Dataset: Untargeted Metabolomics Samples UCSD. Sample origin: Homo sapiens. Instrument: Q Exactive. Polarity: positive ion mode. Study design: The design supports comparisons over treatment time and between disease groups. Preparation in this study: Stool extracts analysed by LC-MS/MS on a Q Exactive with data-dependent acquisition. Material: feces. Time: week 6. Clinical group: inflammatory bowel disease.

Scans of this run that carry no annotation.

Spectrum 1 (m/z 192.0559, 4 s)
strong (>30%): 169.0397 151.0292
medium (5-30%): 179.0354 171.0378 167.0241 153.0273 152.0324 149.0135 107.9599 87.0917
weak (<5%): 192.0559 177.0197 170.0431 128.0195 123.9646 105.9631 87.0441

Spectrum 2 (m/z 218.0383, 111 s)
strong (>30%): 218.0382
medium (5-30%): 194.9741 183.1022 176.9726 155.0704 127.0755 99.0441 72.0812
weak (<5%): 163.1384 156.1028 147.0802 134.1790 117.0645 109.1025 82.9452

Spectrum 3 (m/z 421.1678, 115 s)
strong (>30%): 421.1676
medium (5-30%): 84.0808 70.0654
weak (<5%): 305.8228 234.9414 110.0713 109.8812

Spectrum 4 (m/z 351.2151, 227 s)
strong (>30%): 351.2141
medium (5-30%): 333.2056 315.1956 180.1023 165.0907 159.0651 137.0598 131.0860 125.0964 123.0806 121.1015 121.0649 111.0807 109.0649 107.0855 101.0598 99.0440 95.0854 93.0699 91.8925 90.9766 81.0700

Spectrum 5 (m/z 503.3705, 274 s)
strong (>30%): 503.3700
medium (5-30%): 227.1277 220.9351 219.1382 210.1211 191.1074 173.1328 159.1168 157.1007 135.1167 133.1014 123.0809 121.1012 119.0856 109.1015 107.0857 105.0697 97.0648 95.0856 93.0700 81.0701 67.0546

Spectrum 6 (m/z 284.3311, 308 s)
strong (>30%): 284.3311
medium (5-30%): 269.2113 251.2005 201.0551 121.1012 113.0962 95.0855 90.9766 89.0598 81.0701 80.9480
weak (<5%): 133.1014 113.0897 97.1014 97.0648 76.9021 55.0547

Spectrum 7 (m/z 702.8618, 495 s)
strong (>30%): 226.9515 158.9642 90.9767
medium (5-30%): 362.9263
weak (<5%): 294.9392 227.9550

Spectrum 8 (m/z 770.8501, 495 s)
strong (>30%): 226.9514 158.9642 90.9767
medium (5-30%): 362.9261
weak (<5%): 644.5065 618.1697 351.1335 294.9392 227.9542 92.0428

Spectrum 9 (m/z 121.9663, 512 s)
strong (>30%): 79.0180 70.0128
medium (5-30%): 121.9663 88.0232 62.9294 56.9652
weak (<5%): 103.9556 100.0243 61.0077

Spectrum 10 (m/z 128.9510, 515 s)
strong (>30%): 113.9638 87.0041 77.9989
medium (5-30%): 86.0064
weak (<5%): 111.9684 96.0093 84.0809 77.0013

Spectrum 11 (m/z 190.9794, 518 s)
strong (>30%): 128.0195 121.9664 105.9631
medium (5-30%): 167.9637 166.9878 166.9815 149.9529 148.9771 146.0300 144.9823 123.9646 110.0089 107.9600 105.9540 103.9556 100.0244 82.0139 59.0496
weak (<5%): 167.9772 146.9805 146.0966 86.9927
